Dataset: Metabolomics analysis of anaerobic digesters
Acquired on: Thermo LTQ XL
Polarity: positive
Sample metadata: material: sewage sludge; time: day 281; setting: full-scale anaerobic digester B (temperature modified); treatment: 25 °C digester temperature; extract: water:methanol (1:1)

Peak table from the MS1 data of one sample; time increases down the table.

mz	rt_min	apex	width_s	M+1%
311.146	3.34	1.2e4	16	-
137.058	3.34	9.7e3	9	-
388.147	3.37	1.6e4	31	-
268.098	3.38	1.6e4	23	-
81.987	3.40	2.2e4	4	-
137.058	3.42	9.5e3	8	-
99.055	3.45	1.4e4	7	-
356.352	3.45	1.0e4	12	-
286.106	3.45	7.9e3	40	-
60.044	3.46	3.2e5	7	-
253.093	3.46	1.2e5	38	-
140.081	3.48	2.0e4	36	-
199.180	3.51	9.9e3	62	-
81.987	3.52	2.4e4	6	-
268.109	3.52	8.2e3	16	-
137.058	3.55	8.7e3	12	-
88.075	3.59	2.7e5	18	-
60.044	3.60	3.5e5	11	-
344.227	3.60	4.8e4	59	-
83.060	3.60	3.3e4	27	-
286.119	3.60	2.0e4	6	-
137.050	3.60	1.3e4	8	-
59.060	3.62	2.4e5	12	-
377.145	3.62	4.4e4	41	-
558.435	3.62	1.0e4	20	38
399.260	3.62	1.0e4	41	-
286.108	3.62	8.8e3	14	-
60.044	3.63	2.8e5	4	-
64.015	3.65	3.4e5	11	-
225.054	3.66	4.8e4	104	-
378.148	3.66	8.6e3	46	-
327.201	3.68	8.5e3	28	-
74.096	3.71	4.1e4	79	-
112.895	3.71	9.2e3	25	-
137.043	3.72	2.5e4	10	-
137.051	3.72	1.0e4	12	-
203.139	3.72	8.7e3	36	-
59.060	3.76	2.0e5	4	-
81.987	3.76	2.6e4	30	-
328.321	3.76	1.4e4	34	-
269.080	3.76	9.1e3	17	-
88.075	3.77	2.6e5	8	-
330.336	3.79	1.5e4	75	-
164.110	3.80	1.3e5	31	-
114.091	3.82	1.3e4	18	-
60.044	3.83	3.6e5	15	-
64.015	3.83	2.9e5	7	2
59.060	3.83	2.1e5	8	2
111.066	3.85	3.0e4	53	-
291.069	3.85	1.2e4	34	-
96.921	3.86	1.2e4	7	-
345.231	3.86	1.0e4	17	-
554.193	3.86	9.9e3	63	-
114.091	3.88	1.6e4	9	-
268.097	3.89	1.2e4	11	-
286.107	3.89	9.2e3	24	-
263.009	3.93	9.4e3	7	-
274.267	3.93	8.9e3	9	-
99.055	3.94	1.2e4	9	-
152.959	3.94	8.1e3	32	-
105.042	3.94	7.9e3	34	-
274.280	3.96	9.8e3	25	-
269.092	3.96	8.7e3	7	-
137.042	3.97	2.1e4	7	-
81.987	4.00	2.4e4	17	-
64.015	4.03	2.9e5	6	-
199.038	4.03	7.9e3	6	-
60.044	4.05	3.5e5	5	-
270.091	4.05	5.9e4	62	-
124.086	4.05	1.3e4	16	-
60.044	4.08	3.5e5	6	-
59.060	4.08	2.1e5	8	-
287.116	4.08	5.7e4	49	-
137.043	4.08	2.9e4	17	-
286.120	4.08	9.0e3	7	-
244.190	4.11	3.0e4	7	-
226.180	4.11	1.3e4	4	-
378.321	4.11	9.2e3	35	-
397.294	4.11	8.5e3	66	-
242.113	4.13	3.0e4	42	-
137.043	4.13	1.9e4	8	-
374.034	4.13	8.3e3	25	-
126.066	4.14	3.5e4	44	-
286.108	4.14	1.1e4	9	-
363.252	4.14	9.8e3	17	-
143.081	4.14	9.2e3	8	-
270.084	4.14	8.4e3	21	-
118.086	4.17	1.6e4	105	-
60.044	4.19	3.3e5	6	-
59.060	4.19	2.4e5	10	-
88.075	4.20	3.0e5	18	-
308.047	4.20	1.3e4	20	-
389.257	4.20	9.0e3	40	-
537.167	4.22	1.1e4	32	-
288.117	4.23	8.9e3	19	-
129.066	4.25	1.1e4	7	-
213.054	4.25	8.9e3	24	-
81.044	4.26	9.7e3	17	-
466.227	4.30	8.4e3	11	-
81.987	4.31	3.2e4	19	-
